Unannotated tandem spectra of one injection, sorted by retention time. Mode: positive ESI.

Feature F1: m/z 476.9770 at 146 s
Mass;RelativeIntensity
432.919;234
419.215;219
372.188;205
314.130;190
299.206;195
263.086;219
245.079;278
186.122;336
186.089;180
171.112;999
158.101;214
143.118;639
134.045;560
129.101;302

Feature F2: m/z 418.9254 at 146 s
Mass;RelativeIntensity
413.874;305
413.214;930
412.878;999
384.203;239
383.867;206
268.082;203
253.092;639
226.120;246
221.077;684
203.062;288
140.036;216
129.102;242
110.071;586
106.050;832

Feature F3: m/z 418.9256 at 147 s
Mass;RelativeIntensity
413.209;397
412.880;999
384.205;233
383.864;174
352.161;198
325.181;181
268.083;167
253.092;366
221.077;473
209.139;160
203.065;265
129.066;271
110.070;331
106.050;446

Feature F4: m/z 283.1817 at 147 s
Mass;RelativeIntensity
281.134;901
266.147;278
265.140;999
260.081;254
251.116;221
251.082;754
247.133;303
245.115;221
242.080;393
236.083;385
223.095;229
208.103;221
166.096;213
134.113;229

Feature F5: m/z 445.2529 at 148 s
Mass;RelativeIntensity
267.151;31
266.148;140
265.144;999
248.136;44
247.134;199
217.122;22
187.110;22
159.080;33
131.086;21
119.085;23

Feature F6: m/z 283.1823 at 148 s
Mass;RelativeIntensity
281.133;999
265.140;257
264.239;114
263.122;106
251.086;290
242.090;106
229.130;151
227.071;118
204.070;204
179.003;102
133.102;102
124.081;106
118.087;102
105.071;102

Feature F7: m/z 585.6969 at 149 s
Mass;RelativeIntensity
480.212;566
365.139;867
337.108;999
323.144;626
283.158;686
267.160;590
253.092;722
221.076;626
217.086;650
203.061;771
186.120;903
129.103;771
126.056;470
110.070;614

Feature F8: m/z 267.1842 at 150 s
Mass;RelativeIntensity
265.139;999
265.101;329
256.163;307
251.128;384
249.111;351
219.113;318
202.110;318
173.089;285
161.127;340
149.130;329
149.096;439
140.143;285
123.115;285
117.073;296

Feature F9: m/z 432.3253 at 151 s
Mass;RelativeIntensity
417.259;41
416.259;189
415.254;999
371.227;61
327.201;71
309.190;29
283.175;28
265.163;48
221.139;85
178.114;31
177.113;230
133.086;287

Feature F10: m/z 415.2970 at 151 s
Mass;RelativeIntensity
398.134;46
397.250;54
371.227;145
327.201;69
323.293;39
309.192;52
265.163;102
239.150;43
221.137;188
178.114;97
177.112;547
175.092;44
133.086;999
89.060;51

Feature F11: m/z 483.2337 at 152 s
Mass;RelativeIntensity
451.172;130
316.128;337
315.124;898
297.114;199
281.138;130
247.132;123
239.067;123
225.090;116
206.073;156
194.073;253
167.071;163
147.049;138
137.059;999
132.104;127

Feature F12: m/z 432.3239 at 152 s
Mass;RelativeIntensity
430.203;45
429.202;46
416.256;244
415.255;999
371.229;64
327.204;42
309.188;55
284.176;47
265.164;57
221.136;145
184.073;51
177.112;213
133.085;397
131.070;38

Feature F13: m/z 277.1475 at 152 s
Mass;RelativeIntensity
259.057;71
233.069;73
231.113;523
174.082;65
166.087;367
149.098;71
143.114;68
132.106;65
121.083;215
120.081;999
119.076;73
113.060;85
103.054;156
97.070;73

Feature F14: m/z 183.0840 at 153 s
Mass;RelativeIntensity
181.049;59
165.092;41
156.074;77
155.071;577
141.051;49
140.047;270
139.069;33
137.058;29
125.022;62
124.047;64
123.044;999
107.014;35
97.968;30
95.048;207

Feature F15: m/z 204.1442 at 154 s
Mass;RelativeIntensity
202.181;245
197.026;60
185.038;63
175.088;63
171.089;69
163.074;79
162.007;82
161.052;79
158.118;999
149.093;66
143.106;299
135.116;63
132.105;110
97.103;75

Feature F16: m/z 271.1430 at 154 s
Mass;RelativeIntensity
247.099;551
244.198;571
234.169;490
221.062;571
202.109;714
193.138;999
178.129;490
151.059;469
149.062;490
143.100;530
138.980;490
135.017;530
129.053;469
127.057;490

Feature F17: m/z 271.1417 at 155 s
Mass;RelativeIntensity
269.117;364
265.036;392
249.058;307
247.096;350
247.025;999
231.060;264
229.016;464
221.057;428
202.106;286
184.088;293
179.062;307
143.094;350
123.117;549
105.035;271

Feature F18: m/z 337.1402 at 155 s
Mass;RelativeIntensity
335.219;922
335.150;922
328.054;999
286.012;960
264.170;922
251.062;922
171.086;884
141.064;884
139.051;884
123.040;960
122.043;884
121.041;999
96.044;884
91.015;922

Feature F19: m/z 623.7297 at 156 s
Mass;RelativeIntensity
614.018;204
535.646;191
525.295;368
404.663;204
383.210;191
366.138;210
365.134;467
337.101;703
333.677;191
310.137;624
309.130;999
308.126;217
283.152;296
251.084;184

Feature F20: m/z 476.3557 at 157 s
Mass;RelativeIntensity
461.283;54
460.284;206
459.281;999
441.272;22
415.252;32
371.229;50
353.215;29
327.199;22
309.189;48
265.164;46
221.139;85
177.112;162
134.089;37
133.086;253

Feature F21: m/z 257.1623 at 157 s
Mass;RelativeIntensity
240.913;461
223.093;461
220.997;442
217.069;461
195.047;480
183.070;461
163.117;461
159.080;442
146.057;422
135.120;422
111.079;999
111.037;442
103.074;787
100.112;422

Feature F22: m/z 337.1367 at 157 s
Mass;RelativeIntensity
335.191;171
335.156;105
322.142;168
321.143;999
290.793;105
233.111;79
190.092;92
184.074;79
171.110;79
124.008;85
121.037;181
109.064;128
93.043;122
87.994;79

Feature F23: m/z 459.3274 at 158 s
Mass;RelativeIntensity
415.249;200
371.226;171
283.171;249
265.159;190
231.042;146
227.080;180
222.142;185
221.138;360
177.111;999
175.096;161
133.086;775
131.075;151
115.077;146
95.086;190

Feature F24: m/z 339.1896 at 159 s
Mass;RelativeIntensity
337.104;999
321.141;73
320.176;49
320.104;51
319.166;61
292.069;73
253.098;51
251.128;51
207.055;51
195.920;51
152.030;51
124.995;47
115.049;49
98.062;49

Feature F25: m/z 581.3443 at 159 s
Mass;RelativeIntensity
417.154;904
390.238;441
365.134;250
338.109;254
337.104;999
286.141;287
267.156;608
267.123;320
265.137;728
249.112;828
204.133;433
187.071;325
167.069;362
159.075;554

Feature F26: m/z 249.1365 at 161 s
Mass;RelativeIntensity
247.095;839
235.101;959
216.089;559
204.074;679
195.058;579
188.078;659
187.076;819
160.049;520
158.076;500
156.054;540
144.055;540
131.044;739
128.061;999
95.086;599

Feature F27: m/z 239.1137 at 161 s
Mass;RelativeIntensity
237.150;531
237.117;348
220.106;531
219.103;816
205.124;284
201.088;403
193.125;385
175.072;303
163.075;999
157.062;376
141.097;385
116.060;357
115.056;330
99.050;275

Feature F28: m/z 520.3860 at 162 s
Mass;RelativeIntensity
505.309;65
504.310;274
503.306;999
459.281;62
337.112;55
327.199;39
309.184;89
265.165;60
221.140;67
219.101;146
178.114;47
177.111;233
133.086;296
131.071;45

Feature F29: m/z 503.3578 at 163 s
Mass;RelativeIntensity
459.279;181
371.231;163
353.220;152
327.202;144
309.193;226
265.165;163
222.141;178
221.138;496
178.113;166
177.111;999
175.097;178
134.088;126
133.087;866
131.070;252

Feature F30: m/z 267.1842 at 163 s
Mass;RelativeIntensity
265.142;999
265.102;595
237.040;232
233.117;252
215.146;262
202.124;222
193.139;222
179.067;272
173.136;313
170.985;222
168.065;222
160.994;232
150.988;293
99.043;575

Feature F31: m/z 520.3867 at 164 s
Mass;RelativeIntensity
505.311;115
504.310;305
503.306;999
459.278;60
415.251;46
397.247;40
353.212;57
309.191;45
265.164;39
239.149;33
221.137;152
178.114;64
177.112;303
133.086;268

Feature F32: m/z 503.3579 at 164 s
Mass;RelativeIntensity
384.152;118
364.080;136
348.104;218
337.104;132
309.199;232
265.167;145
239.151;195
233.084;127
221.137;332
191.109;141
177.113;826
171.977;114
133.087;999
113.106;136

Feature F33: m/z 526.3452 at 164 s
Mass;RelativeIntensity
521.957;426
519.806;333
467.217;333
414.682;333
373.741;386
301.133;506
281.136;999
267.159;919
265.109;466
182.055;480
181.044;866
161.004;333
150.061;320
139.076;706

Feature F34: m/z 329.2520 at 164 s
Mass;RelativeIntensity
327.215;104
312.197;236
311.205;312
294.177;184
287.119;124
286.278;172
269.187;160
175.117;268
159.097;172
158.095;224
155.105;208
149.061;999
113.095;100
105.034;148

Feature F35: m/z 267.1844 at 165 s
Mass;RelativeIntensity
265.142;999
265.105;528
249.111;251
232.068;170
215.108;258
193.083;157
192.007;151
136.070;151
125.095;157
124.052;157
121.089;182
119.048;151
118.922;145
115.051;145

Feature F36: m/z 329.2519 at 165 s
Mass;RelativeIntensity
327.216;128
326.101;101
302.116;87
276.060;90
237.118;83
237.083;156
230.137;166
225.118;118
207.138;153
169.066;111
156.105;83
155.107;118
149.060;999
105.033;264

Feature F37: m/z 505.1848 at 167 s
Mass;RelativeIntensity
502.126;999
336.195;259
299.056;268
291.125;342
291.038;231
280.098;287
274.085;250
265.142;370
255.991;259
219.018;259
183.055;795
181.052;500
153.054;416
138.035;231

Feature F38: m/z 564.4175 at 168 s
Mass;RelativeIntensity
549.338;138
548.336;313
547.333;999
459.280;54
353.215;56
337.102;56
327.203;56
309.190;59
265.165;67
221.138;113
178.115;53
177.111;235
175.097;49
133.086;184

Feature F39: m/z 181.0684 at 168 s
Mass;RelativeIntensity
172.063;433
171.067;700
163.043;278
156.060;299
153.053;999
147.039;268
142.022;401
138.030;350
125.061;299
123.045;433
110.033;515
108.024;268
95.012;257
93.036;247

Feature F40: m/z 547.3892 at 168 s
Mass;RelativeIntensity
503.301;143
459.274;146
365.138;152
353.220;143
309.190;217
307.151;156
283.183;123
283.150;204
265.163;208
221.137;545
177.111;600
175.098;136
133.086;999
131.068;130

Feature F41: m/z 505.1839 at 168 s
Mass;RelativeIntensity
502.128;901
488.701;633
459.190;633
381.243;609
267.151;658
265.138;853
265.102;682
249.110;999
229.130;658
219.104;731
211.130;609
209.154;877
176.102;731
136.075;584

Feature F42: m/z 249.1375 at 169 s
Mass;RelativeIntensity
233.076;439
231.098;999
204.076;546
189.090;432
187.074;765
171.045;333
159.080;927
157.067;489
145.064;602
144.058;326
141.068;305
129.072;383
116.064;305
115.054;616

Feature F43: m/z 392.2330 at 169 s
Mass;RelativeIntensity
361.169;55
347.155;55
317.049;53
281.088;53
261.152;240
260.151;999
242.141;49
230.185;53
208.052;51
189.061;62
186.076;58
173.068;83
172.063;111
160.061;323

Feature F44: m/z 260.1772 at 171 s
Mass;RelativeIntensity
250.719;347
227.170;444
227.124;999
225.149;680
207.137;430
199.131;472
189.063;597
173.064;375
163.066;319
160.062;888
143.105;403
125.096;597
106.089;388
99.043;319

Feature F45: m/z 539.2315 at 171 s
Mass;RelativeIntensity
344.105;88
343.103;351
339.114;96
338.106;114
337.105;216
325.092;117
252.158;81
199.059;198
197.077;146
182.055;237
181.049;999
155.068;125
153.055;109
140.045;96

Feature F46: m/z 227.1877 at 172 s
Mass;RelativeIntensity
209.153;999
191.141;244
173.128;203
169.120;261
167.144;156
163.149;153
153.091;203
151.112;787
149.133;191
137.098;182
133.103;185
127.075;159
123.080;338
109.101;781

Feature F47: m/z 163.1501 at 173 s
Mass;RelativeIntensity
160.074;47
147.124;44
146.021;44
145.015;73
128.060;113
119.109;44
108.075;87
107.071;999
107.037;42
106.854;42
105.069;42
105.035;123
103.053;51
101.095;235

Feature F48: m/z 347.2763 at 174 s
Mass;RelativeIntensity
186.118;103
185.115;999
163.075;41
137.059;118
133.064;31
122.037;22

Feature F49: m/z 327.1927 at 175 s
Mass;RelativeIntensity
325.201;127
299.119;110
295.130;211
285.278;87
283.121;130
193.082;96
181.049;90
164.138;113
163.133;999
163.076;177
137.060;127
133.064;84
107.070;533
101.097;168

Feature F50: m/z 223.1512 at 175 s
Mass;RelativeIntensity
221.116;367
216.118;156
214.125;999
211.025;163
207.135;224
192.076;177
189.126;170
167.066;163
164.137;163
163.133;360
145.016;156
139.109;170
122.027;156
107.068;149

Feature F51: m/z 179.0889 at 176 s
Mass;RelativeIntensity
164.135;116
163.134;479
163.071;98
161.060;393
148.048;88
147.043;939
133.062;129
123.045;98
119.049;267
118.039;70
107.070;999
107.054;135
105.067;96
103.051;96

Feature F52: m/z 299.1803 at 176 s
Mass;RelativeIntensity
257.245;131
197.113;111
191.105;107
147.066;239
136.082;219
135.080;999
129.053;633
119.090;103
117.056;207
115.051;131
111.046;334
107.085;505
105.068;195
99.047;111

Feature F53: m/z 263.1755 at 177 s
Mass;RelativeIntensity
261.127;117
246.145;102
245.137;999
228.130;194
227.165;165
227.127;797
209.153;242
191.144;105
189.111;669
182.108;114
171.101;418
135.079;122
125.097;125
107.085;120

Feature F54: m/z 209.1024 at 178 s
Mass;RelativeIntensity
194.057;94
191.071;531
181.085;247
178.057;213
177.054;999
163.078;91
150.031;106
149.059;356
148.051;112
147.044;146
145.029;274
131.049;131
121.064;122
117.033;144

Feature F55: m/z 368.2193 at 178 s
Mass;RelativeIntensity
366.140;353
365.134;95
304.211;65
295.112;67
237.141;217
236.140;999
219.126;93
218.127;252
191.145;72
175.076;90
149.055;118
148.050;284
137.098;57
133.100;166

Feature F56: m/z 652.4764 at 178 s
Mass;RelativeIntensity
637.401;64
635.388;116
574.699;60
365.131;77
338.106;153
337.104;999
311.122;70
309.161;99
307.151;81
307.124;58
236.140;68
177.112;77
133.087;64
120.068;62

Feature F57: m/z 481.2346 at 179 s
Mass;RelativeIntensity
451.169;73
433.164;225
421.168;227
402.140;75
315.121;112
298.114;75
297.113;313
285.112;164
271.101;98
225.090;71
221.057;93
194.075;73
137.059;999
103.054;98

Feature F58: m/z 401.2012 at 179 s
Mass;RelativeIntensity
383.150;987
351.122;838
331.115;511
330.108;448
291.102;338
272.152;292
247.095;534
217.086;999
208.054;621
205.083;656
205.065;306
167.071;612
156.057;277
115.051;271

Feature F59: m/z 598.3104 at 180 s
Mass;RelativeIntensity
519.171;85
401.158;439
383.146;115
330.107;86
266.108;137
265.107;999
247.095;87
235.098;283
217.085;148
205.086;368
190.062;184
180.089;140
173.059;103
167.068;237

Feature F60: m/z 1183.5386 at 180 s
Mass;RelativeIntensity
890.306;49
605.211;126
604.210;269
603.206;999
599.255;35
598.252;57
475.128;36
441.153;64
440.142;55
419.168;39
401.159;31
265.107;45
235.098;37
205.087;36

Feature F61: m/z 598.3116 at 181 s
Mass;RelativeIntensity
402.167;153
401.160;378
383.149;115
266.111;185
265.108;999
235.098;236
217.086;198
205.083;190
190.062;112
180.088;112
173.058;257
167.069;193
159.080;137
145.063;121

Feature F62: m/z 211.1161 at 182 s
Mass;RelativeIntensity
209.081;754
189.079;285
173.143;265
167.071;714
163.082;296
153.091;316
150.061;347
149.060;999
135.114;438
133.102;459
126.063;265
122.068;398
111.081;398
106.041;377

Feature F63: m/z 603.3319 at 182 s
Mass;RelativeIntensity
433.176;39
419.166;24
417.170;40
416.167;176
415.165;999
264.083;35
263.080;178
246.075;46
245.070;406
228.062;72
227.059;337
210.055;29
209.049;222
191.038;28

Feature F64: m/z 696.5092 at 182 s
Mass;RelativeIntensity
680.412;737
679.403;999
611.341;415
557.171;446
534.339;430
522.793;430
513.234;476
403.140;568
340.133;430
309.204;415
265.173;415
235.113;430
177.111;630
99.066;507

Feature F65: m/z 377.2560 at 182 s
Mass;RelativeIntensity
375.194;39
190.115;70
189.112;999
179.071;41
176.153;46
172.105;118
171.102;796
153.092;40
143.106;45
135.080;38
125.097;92
107.085;37
105.072;40
97.104;37

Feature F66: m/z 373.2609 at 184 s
Mass;RelativeIntensity
212.172;187
211.170;999
194.165;64
193.159;349
176.150;56
175.147;149
151.151;52
151.111;87
135.117;379
133.103;97
123.080;75
119.085;146
109.101;212
91.055;57

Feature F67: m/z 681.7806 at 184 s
Mass;RelativeIntensity
632.371;47
617.140;47
367.137;70
366.139;163
365.184;63
365.137;999
341.189;49
338.105;163
337.106;546
307.152;109
204.133;112
186.121;78
143.116;103
129.101;100

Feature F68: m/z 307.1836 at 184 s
Mass;RelativeIntensity
305.137;749
274.194;843
251.084;749
247.084;999
233.154;812
217.814;749
193.130;812
192.981;874
174.129;718
171.120;812
161.132;718
136.075;812
107.070;780
95.088;749

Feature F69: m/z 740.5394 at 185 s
Mass;RelativeIntensity
726.457;338
724.440;536
723.436;999
596.226;235
565.745;220
500.724;250
395.198;228
354.216;257
317.176;242
309.186;316
299.164;242
177.112;242
170.074;220
133.085;947

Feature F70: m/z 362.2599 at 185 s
Mass;RelativeIntensity
345.147;95
343.154;168
340.206;79
265.164;158
221.138;291
199.124;165
177.113;196
164.078;86
163.075;999
155.100;142
133.085;338
131.071;91
124.080;75
105.032;396

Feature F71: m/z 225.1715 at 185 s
Mass;RelativeIntensity
223.127;92
209.153;94
208.141;133
207.138;999
189.129;160
149.132;121
149.096;162
143.111;106
137.095;94
135.078;123
133.100;97
126.093;106
125.098;116
119.084;111

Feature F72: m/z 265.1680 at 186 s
Mass;RelativeIntensity
263.128;508
249.149;983
229.142;393
223.133;458
218.113;393
209.119;999
207.102;590
173.097;688
172.076;426
155.104;819
149.098;442
147.080;377
110.069;393
105.033;393

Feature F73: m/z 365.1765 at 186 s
Mass;RelativeIntensity
363.181;999
354.650;337
326.228;674
309.222;301
279.174;301
272.123;373
251.202;602
250.102;385
233.260;289
213.074;289
186.084;289
183.061;313
167.075;470
154.069;313

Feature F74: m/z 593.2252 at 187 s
Mass;RelativeIntensity
442.119;337
441.117;999
424.099;111
365.137;343
307.150;266
304.092;170
303.086;671
291.086;238
289.073;247
207.066;121
203.066;148
165.052;186
151.041;164
139.041;371

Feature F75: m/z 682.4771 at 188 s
Mass;RelativeIntensity
516.317;88
408.238;97
393.163;88
367.190;91
367.143;119
366.141;379
365.133;999
339.108;132
338.109;182
337.101;439
272.166;94
236.100;100
181.052;128
161.115;88

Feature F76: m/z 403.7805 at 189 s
Mass;RelativeIntensity
396.730;179
396.229;200
395.724;244
395.225;999
394.210;135
393.246;270
392.751;357
384.231;226
367.201;117
232.129;106
177.113;106
151.117;128
144.076;128
137.060;131

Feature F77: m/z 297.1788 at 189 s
Mass;RelativeIntensity
279.135;102
275.260;95
257.247;184
191.106;441
185.094;99
177.090;92
159.119;120
153.044;106
134.068;138
133.066;999
129.057;124
107.048;590
105.070;325
103.055;215

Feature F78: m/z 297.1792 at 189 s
Mass;RelativeIntensity
295.189;170
280.171;110
257.241;180
237.091;178
234.148;145
223.178;143
219.133;100
177.092;124
167.070;113
154.096;113
153.089;108
139.071;94
133.064;999
107.050;409

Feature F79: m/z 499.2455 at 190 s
Mass;RelativeIntensity
497.175;614
486.028;267
381.161;205
345.094;197
338.106;205
337.105;999
314.163;197
266.077;212
222.080;205
199.060;401
181.046;527
151.039;197
139.036;267
109.064;205

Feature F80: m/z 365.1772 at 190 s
Mass;RelativeIntensity
363.179;999
313.103;373
256.045;285
243.098;461
209.070;285
163.076;307
147.045;428
138.063;307
137.059;802
127.116;274
123.037;428
122.037;274
94.042;274
91.053;285

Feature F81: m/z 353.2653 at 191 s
Mass;RelativeIntensity
351.211;999
351.181;743
351.126;226
341.101;151
335.216;244
295.148;180
261.181;145
251.210;145
225.109;157
216.051;151
190.125;157
157.097;145
131.052;151
121.034;139

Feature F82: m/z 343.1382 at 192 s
Mass;RelativeIntensity
341.156;86
326.098;88
325.090;330
265.015;84
199.061;190
181.050;573
164.076;155
163.074;999
155.069;80
150.987;116
149.059;222
137.059;157
107.049;92
105.033;410

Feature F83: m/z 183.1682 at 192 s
Mass;RelativeIntensity
181.049;701
163.023;74
157.143;129
156.138;999
154.060;71
153.056;301
139.968;81
125.060;136
108.018;97
107.088;87
99.048;78
97.965;74
97.068;68
96.011;65

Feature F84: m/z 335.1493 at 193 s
Mass;RelativeIntensity
311.081;60
291.197;52
268.056;51
267.053;144
262.051;52
249.043;68
231.074;71
230.070;999
207.049;92
197.017;106
179.000;82
150.062;63
149.058;111
105.033;92

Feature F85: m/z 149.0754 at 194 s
Mass;RelativeIntensity
140.067;23
131.050;25
131.011;24
116.964;23
108.020;30
107.047;24
106.035;42
105.034;999
100.957;25

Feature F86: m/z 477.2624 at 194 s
Mass;RelativeIntensity
373.104;114
313.091;112
298.150;239
297.147;999
280.142;159
279.138;632
267.157;130
237.093;182
233.092;130
223.078;190
219.079;159
211.074;159
151.038;166
145.047;107

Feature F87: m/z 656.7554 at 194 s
Mass;RelativeIntensity
607.365;640
507.599;619
458.225;699
357.178;659
354.194;659
343.099;699
338.107;780
337.102;699
217.084;719
213.089;619
211.111;799
209.131;740
110.072;999
102.055;859

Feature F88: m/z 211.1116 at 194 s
Mass;RelativeIntensity
193.072;41
182.073;34
175.117;37
169.059;39
167.077;34
166.058;36
151.064;70
150.062;215
149.059;999
147.085;34
121.102;39
105.059;36
105.033;434
103.057;39

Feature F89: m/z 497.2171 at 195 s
Mass;RelativeIntensity
314.094;58
313.092;400
295.081;163
275.091;70
186.085;57
185.081;270
170.053;53
169.049;310
154.062;42
153.053;60
152.042;75
151.040;999
127.036;49
125.059;58

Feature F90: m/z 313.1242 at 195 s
Mass;RelativeIntensity
311.197;93
279.134;103
267.117;93
243.152;114
235.119;93
181.041;90
177.130;96
169.087;138
151.037;269
150.062;248
149.059;999
125.092;90
106.035;107
105.033;289

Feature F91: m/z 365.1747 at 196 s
Mass;RelativeIntensity
363.174;880
283.037;403
269.114;462
267.135;388
243.099;641
211.068;373
209.151;418
195.100;999
189.112;373
179.147;388
164.053;373
155.105;403
140.093;403
119.089;373

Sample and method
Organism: Homo sapiens
Instrument: maXis
Material: skin swab
Title: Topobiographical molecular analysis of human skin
